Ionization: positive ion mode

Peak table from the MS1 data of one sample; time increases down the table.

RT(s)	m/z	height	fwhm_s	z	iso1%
994	490.435	1.1e2	10	-	-
994	473.376	1.0e2	2	-	-
994	542.564	5.8e1	6	-	-
994	407.340	5.0e1	3	-	-
995	584.509	1.4e2	4	-	-
995	517.438	1.3e2	18	-	-
995	645.593	9.6e1	4	-	-
995	540.441	9.6e1	12	-	-
995	484.486	9.0e1	13	-	-
995	724.626	8.2e1	11	1	56
995	647.615	7.7e1	4	-	-
995	706.711	6.1e1	3	-	-
995	412.376	5.5e1	3	-	-
995	774.615	4.0e1	6	-	-
995	563.522	1.6e2	6	-	-
995	545.462	1.2e2	3	-	-
995	638.656	1.1e2	4	-	-
995	583.491	1.0e2	4	-	-
995	514.430	8.2e1	6	-	-
995	618.472	7.2e1	4	-	-
995	457.353	7.0e1	6	-	-
995	672.532	6.9e1	3	-	-
996	565.545	1.5e2	3	-	-
996	568.584	1.4e2	3	-	-
996	555.447	8.9e1	3	-	-
996	639.542	7.5e1	6	-	-
996	666.578	7.0e1	3	-	-
996	470.467	6.8e1	7	-	-
996	660.493	5.8e1	6	-	-
996	730.701	5.5e1	6	-	-
996	217.109	5.4e1	6	-	-
996	338.341	4.5e1	5	-	-
996	559.479	1.4e2	23	-	-
996	452.406	1.3e2	10	-	-
996	678.678	9.8e1	14	-	-
996	611.634	6.8e1	4	-	-
996	499.501	4.1e1	7	-	-
997	465.406	1.5e2	9	-	-
997	491.416	1.4e2	5	-	-
997	627.539	1.3e2	9	-	-
997	455.397	1.3e2	4	-	-
997	497.481	8.4e1	11	-	-
997	659.516	8.2e1	4	-	-
997	460.373	6.9e1	6	-	-
997	442.365	5.9e1	5	-	-
997	409.359	4.5e1	4	-	-
997	383.329	4.4e1	5	-	-
997	766.645	4.2e1	4	-	-
998	530.449	1.5e2	10	-	-
998	579.563	1.5e2	3	-	-
998	450.403	1.4e2	35	-	-
998	479.424	1.4e2	6	-	-
998	601.520	1.4e2	6	-	-
998	676.659	1.3e2	2	-	-
998	449.384	1.3e2	9	-	-
998	624.634	1.2e2	17	-	-
998	464.417	1.2e2	26	-	-
998	459.353	1.1e2	10	-	-
998	712.624	1.0e2	5	-	-
998	476.418	1.0e2	20	-	-
998	419.353	1.0e2	3	-	-
998	666.687	8.3e1	4	-	-
998	500.411	7.0e1	9	-	-
998	513.511	6.4e1	3	-	-
998	693.682	6.2e1	5	-	-
998	565.446	5.5e1	4	-	-
998	445.323	1.5e2	18	-	-
998	497.472	1.1e2	7	-	-
998	461.375	9.9e1	4	-	-
998	425.376	9.9e1	26	-	-
998	637.634	9.0e1	11	-	-
998	489.335	7.9e1	8	-	-
998	500.420	7.4e1	9	-	-
998	710.611	7.3e1	4	-	-
998	570.594	6.0e1	3	-	-
998	389.285	5.1e1	8	-	-
998	375.348	4.1e1	2	-	-
998	385.296	3.7e1	4	-	-
999	593.574	1.6e2	10	-	-
999	436.384	1.5e2	10	-	-
999	437.385	1.2e2	5	-	-
999	397.337	1.0e2	23	-	-
999	649.626	7.9e1	3	-	-
999	421.351	6.9e1	5	-	-
999	403.297	6.6e1	3	-	-
999	720.734	3.9e1	4	-	-
999	595.583	1.6e2	5	-	-
999	438.392	1.5e2	7	-	-
999	447.347	1.5e2	5	-	-
999	674.649	1.3e2	17	-	-
999	335.280	1.2e2	28	-	-
999	261.149	1.1e2	4	-	-
999	617.575	1.0e2	10	-	-
999	453.411	9.3e1	7	-	-
999	575.416	6.8e1	4	-	-
1000	167.038	1.5e2	4	-	-
1000	379.305	1.5e2	52	-	-
1000	607.581	1.5e2	5	-	-
1000	685.573	9.1e1	3	-	-
1000	422.363	8.7e1	4	-	-
1000	647.616	8.0e1	3	-	-
1000	102.094	6.4e1	13	-	-
1000	716.687	5.6e1	6	-	-
1000	280.170	5.5e1	3	-	-
1000	514.538	4.3e1	4	-	-
1000	423.357	1.3e2	11	-	-
1000	611.514	1.0e2	5	-	-
1000	429.242	1.0e2	3	-	-
1000	751.490	9.3e1	4	-	-
1000	407.338	6.4e1	7	-	-
1000	710.653	6.1e1	6	-	-
1000	837.599	5.2e1	15	-	-
1000	513.519	5.1e1	5	-	-
1000	365.294	4.2e1	6	-	-
1001	459.358	1.3e2	23	-	-
1001	596.508	1.0e2	5	-	-
1001	516.450	9.2e1	6	-	-
1001	541.446	9.2e1	4	-	-
1001	555.565	8.1e1	10	-	-
1001	433.345	7.9e1	5	-	-
1001	672.520	6.9e1	3	-	-
1001	791.612	5.3e1	12	-	-
1001	921.686	4.0e1	5	-	-
1001	610.617	1.5e2	11	-	-
1001	396.342	1.4e2	3	-	-
1001	568.472	1.4e2	11	-	-
1001	684.600	1.4e2	6	-	-
1001	783.570	8.8e1	3	-	-
1001	631.586	7.7e1	6	-	-
1001	533.369	7.1e1	11	-	-
1001	577.389	5.0e1	5	-	-
1001	662.503	4.7e1	6	-	-
1001	834.642	4.2e1	3	-	-
1002	567.558	1.6e2	15	-	-
1002	684.587	1.4e2	4	-	-
1002	712.607	1.0e2	3	-	-
1002	469.442	8.7e1	7	-	-
1002	554.443	8.0e1	4	-	-
1002	426.399	7.0e1	19	-	-
1002	417.321	6.5e1	4	-	-
1002	581.462	6.3e1	7	-	-
1002	663.456	6.3e1	5	-	-
1002	313.241	5.6e1	7	-	-
1002	409.356	5.2e1	13	-	-
1002	500.506	4.3e1	5	-	-
1002	507.462	1.4e2	8	-	-
1002	698.607	1.3e2	10	-	-
1002	668.610	1.2e2	4	-	-
1002	666.673	7.4e1	4	-	-
1002	402.301	5.3e1	7	-	-
1002	653.677	3.8e1	3	-	-
1003	626.564	1.6e2	7	-	-
1003	357.265	1.3e2	12	-	-
1003	654.586	1.0e2	7	-	-
1003	405.324	6.5e1	7	-	-
1003	472.388	4.9e1	3	-	-
1003	832.632	4.3e1	2	-	-
1003	505.439	1.4e2	15	-	-
1003	670.591	1.4e2	7	-	-
1003	599.508	1.3e2	4	-	-
1003	595.594	1.3e2	5	-	-
1003	703.546	1.1e2	7	-	-
1003	655.554	1.0e2	4	-	-
1003	366.321	8.7e1	19	-	-
1003	527.538	5.4e1	9	-	-
1003	511.399	4.3e1	4	-	-
1003	352.302	4.3e1	4	-	-
1004	607.589	1.5e2	9	-	-
1004	549.503	1.4e2	4	-	-
1004	557.459	1.4e2	14	-	-
1004	628.571	1.2e2	4	-	-
1004	501.406	1.1e2	13	-	-
1004	394.337	9.5e1	11	-	-
1004	688.667	9.3e1	3	-	-
1004	691.675	7.1e1	12	-	-
1004	561.423	6.9e1	4	-	-
1004	421.356	6.4e1	4	-	-
1004	491.428	1.4e2	12	-	-
1004	502.422	1.1e2	15	-	-
1004	609.613	1.0e2	6	-	-
1004	677.641	8.1e1	5	-	-
1004	637.528	7.8e1	5	-	-
1004	381.320	7.8e1	14	-	-
1004	369.324	7.3e1	5	-	-
1004	768.656	6.9e1	6	-	-
1004	217.106	5.4e1	6	-	-
1004	758.598	4.7e1	5	-	-
1004	167.036	4.2e1	4	-	-
1004	431.332	4.0e1	8	-	-
1005	513.421	1.1e2	5	-	-
1005	621.603	1.1e2	3	-	-
1005	647.626	8.4e1	4	-	-
1005	582.477	8.0e1	4	-	-
1005	717.562	6.9e1	5	-	-
1005	354.295	6.1e1	14	-	-
1005	542.437	1.4e2	4	-	-
1005	581.582	1.3e2	6	-	-
1005	499.395	9.9e1	6	-	-
1005	687.601	9.3e1	5	-	-
1005	474.394	8.6e1	8	-	-
1005	713.609	8.2e1	5	-	-
1005	273.172	8.1e1	63	-	-
1005	637.642	6.8e1	5	-	-
1005	355.297	4.8e1	7	-	-
1006	589.533	1.6e2	8	-	-
1006	633.583	1.4e2	5	-	-
1006	704.696	9.3e1	6	-	-
1006	419.341	7.7e1	3	-	-
1006	667.556	7.4e1	5	-	-
1006	406.335	5.2e1	7	-	-
1006	803.577	3.8e1	3	-	-
1006	598.531	1.3e2	3	-	-
1006	465.412	1.2e2	8	-	-
1006	459.351	1.1e2	8	-	-
1006	453.406	1.1e2	7	-	-
1006	377.297	6.3e1	6	-	-
1006	680.707	6.0e1	4	-	-
1006	395.336	6.0e1	4	-	-
1006	456.451	5.4e1	4	-	-
1006	412.382	5.0e1	8	-	-
1006	653.671	4.4e1	6	-	-
1007	393.313	1.6e2	10	-	-
1007	452.409	1.5e2	12	-	-
1007	543.446	1.4e2	11	-	-
1007	561.505	1.4e2	4	-	-
1007	657.551	1.3e2	9	-	-
1007	740.643	1.1e2	14	-	-
1007	377.302	6.6e1	6	-	-
1007	349.296	4.7e1	4	-	-
1007	412.388	4.5e1	6	-	-
1007	698.607	1.5e2	7	-	-
1007	700.562	1.4e2	5	-	-
1007	654.576	1.2e2	5	-	-
1007	631.580	1.1e2	3	-	-
1007	726.627	1.0e2	9	-	-
1007	380.325	9.4e1	14	-	-
1007	727.605	8.2e1	12	-	-
1007	637.631	7.4e1	5	-	-
1007	772.589	5.4e1	4	-	-
1007	514.523	4.8e1	5	-	-
1007	413.378	4.0e1	7	-	-
1007	667.687	3.9e1	7	-	-
1008	654.593	1.4e2	10	-	-
1008	599.519	1.4e2	9	-	-
1008	658.621	1.2e2	22	-	-
1008	701.581	1.1e2	8	-	-
1008	851.240	8.8e1	6	1	83
1008	663.655	7.5e1	5	-	-
1008	460.384	7.2e1	8	-	-
1008	674.500	4.7e1	4	-	-
1008	486.504	4.3e1	7	-	-
1008	619.583	1.6e2	21	-	-
1008	603.546	1.5e2	23	-	-
1008	493.446	1.4e2	29	-	-
1008	447.361	1.4e2	17	-	-
1008	652.659	1.4e2	3	-	-
1008	517.444	1.3e2	5	-	-
1008	487.387	1.2e2	4	-	-
1008	476.419	1.1e2	15	-	-
1008	500.411	8.3e1	4	-	-
1008	368.309	5.1e1	8	-	-
1008	737.585	4.5e1	4	-	-
1009	544.476	1.5e2	18	-	-
1009	503.420	1.4e2	12	-	-
1009	569.467	1.3e2	4	-	-
1009	623.612	1.2e2	4	-	-
1009	462.399	1.1e2	20	-	-
1009	616.467	1.0e2	7	-	-
1009	429.315	7.7e1	5	-	-
1009	497.386	7.4e1	5	-	-
1009	596.499	7.2e1	4	-	-
1009	789.612	6.6e1	16	-	-
1009	705.508	6.0e1	6	-	-
1009	444.352	5.9e1	15	-	-
1009	782.666	5.3e1	7	-	-
1009	511.394	5.2e1	4	-	-
1009	707.495	5.0e1	5	-	-
1009	389.287	5.0e1	4	-	-
1009	383.336	4.9e1	10	-	-
1009	442.430	4.5e1	4	-	-
1009	571.477	1.6e2	18	-	-
1009	659.526	1.3e2	4	-	-
1009	481.441	1.2e2	13	-	-
1009	499.395	1.1e2	5	-	-
1009	540.440	1.0e2	7	-	-
1009	555.557	8.2e1	5	-	-
1009	745.572	6.8e1	5	-	-
1009	644.490	6.6e1	5	-	-
1009	369.321	6.6e1	22	-	-
1009	584.614	4.5e1	4	-	-
1009	499.513	4.1e1	7	-	-
1009	385.288	4.0e1	5	-	-
1010	672.629	1.3e2	12	-	-
1010	498.503	1.2e2	21	-	-
1010	495.357	9.2e1	4	-	-
1010	667.579	9.1e1	5	-	-
1010	583.600	8.6e1	4	-	-
1010	747.577	7.2e1	6	-	-
1010	732.706	5.8e1	8	-	-
1010	527.431	1.6e2	16	-	-
1010	586.520	1.6e2	4	-	-
1010	595.586	1.5e2	5	-	-
1010	450.404	1.3e2	7	-	-
1010	627.538	1.2e2	4	-	-
1010	663.628	1.1e2	4	-	-
1010	625.543	1.0e2	4	-	-
1010	611.188	8.7e1	8	-	-
1010	540.159	8.4e1	4	-	-
1010	471.366	7.7e1	6	-	-
1010	754.648	7.0e1	3	-	-
1010	395.340	6.2e1	3	-	-
1010	102.093	5.9e1	4	-	-
1010	519.139	5.8e1	5	-	-
1011	642.570	1.5e2	6	-	-
1011	626.553	1.5e2	8	-	-
1011	635.619	1.3e2	5	-	-
1011	583.479	9.0e1	13	-	-
1011	550.178	7.6e1	5	-	-
1011	500.403	7.4e1	3	-	-
1011	556.568	7.2e1	6	-	-
1011	420.357	6.0e1	14	-	-
1011	406.343	5.2e1	4	-	-
1011	772.587	4.6e1	5	-	-
1011	703.691	4.6e1	4	-	-
1011	531.443	1.5e2	4	-	-
1011	696.603	1.1e2	4	-	-
1011	746.569	9.9e1	10	-	-
1011	713.615	7.5e1	6	-	-
1011	835.644	3.8e1	3	-	-
1012	587.498	1.6e2	5	-	-
1012	539.529	1.4e2	11	-	-
1012	491.422	1.3e2	8	-	-
1012	664.662	1.3e2	13	1	66
1012	527.424	1.2e2	3	-	-
1012	357.264	1.2e2	4	-	-
1012	758.220	1.1e2	4	-	-
1012	513.426	1.1e2	4	-	-
1012	483.463	8.1e1	7	-	-
1012	725.604	8.0e1	4	-	-
1012	525.409	6.3e1	7	-	-
1012	377.311	6.2e1	3	-	-
1012	352.308	5.0e1	13	-	-
1012	759.605	4.5e1	4	-	-
1012	642.579	1.5e2	7	-	-
1012	479.422	1.3e2	9	-	-
1012	490.430	1.3e2	11	-	-
1012	652.659	1.2e2	7	-	-
1012	624.538	9.5e1	10	-	-
1012	555.442	8.9e1	4	-	-
1012	474.393	8.7e1	4	-	-
1012	460.375	7.8e1	7	-	-
1012	611.181	7.3e1	17	-	-
1012	541.549	7.0e1	21	-	-
1012	457.355	6.7e1	12	-	-
1013	478.433	1.6e2	12	-	-
1013	493.439	1.3e2	5	-	-
1013	584.496	1.3e2	6	-	-
1013	599.513	1.2e2	3	-	-
1013	441.358	1.0e2	5	-	-
1013	596.493	9.9e1	10	-	-
1013	435.366	9.2e1	10	-	-
1013	716.697	6.9e1	11	-	-
1013	367.313	6.8e1	5	-	-
1013	663.470	6.5e1	5	-	-
1013	458.368	4.9e1	6	-	-
1013	349.295	4.7e1	5	-	-
1013	559.471	1.4e2	11	-	-
1013	633.600	1.2e2	12	-	-
1013	531.460	1.2e2	5	-	-
1013	413.277	9.1e1	7	-	-
1013	102.088	7.0e1	4	-	-
1013	457.348	7.0e1	9	-	-
1013	420.359	6.3e1	3	-	-
1014	585.476	1.6e2	4	-	-
1014	557.464	1.4e2	13	-	-
1014	451.393	1.4e2	14	-	-
1014	567.558	1.4e2	8	-	-
1014	688.652	1.1e2	5	-	-
1014	686.652	8.4e1	6	-	-
1014	790.589	7.3e1	4	-	-
1014	745.584	7.2e1	6	-	-
1014	431.330	5.2e1	5	-	-
1014	427.394	5.1e1	7	-	-
1014	416.312	3.7e1	5	-	-
1014	465.404	1.4e2	3	-	-
1014	505.437	1.3e2	4	-	-
1014	760.610	5.7e1	5	-	-
1014	542.564	5.5e1	10	-	-
1014	732.727	4.5e1	6	-	-
1015	468.452	1.1e2	3	-	-
1015	437.374	1.1e2	5	-	-
1015	499.403	9.7e1	2	-	-
1015	498.496	9.6e1	10	-	-
1015	728.597	9.2e1	5	-	-
1015	403.304	9.0e1	21	-	-
1015	638.522	8.3e1	5	-	-
1015	417.307	7.2e1	6	-	-
1015	402.295	6.1e1	4	-	-
1015	570.599	5.1e1	5	-	-
1015	418.330	4.2e1	6	-	-
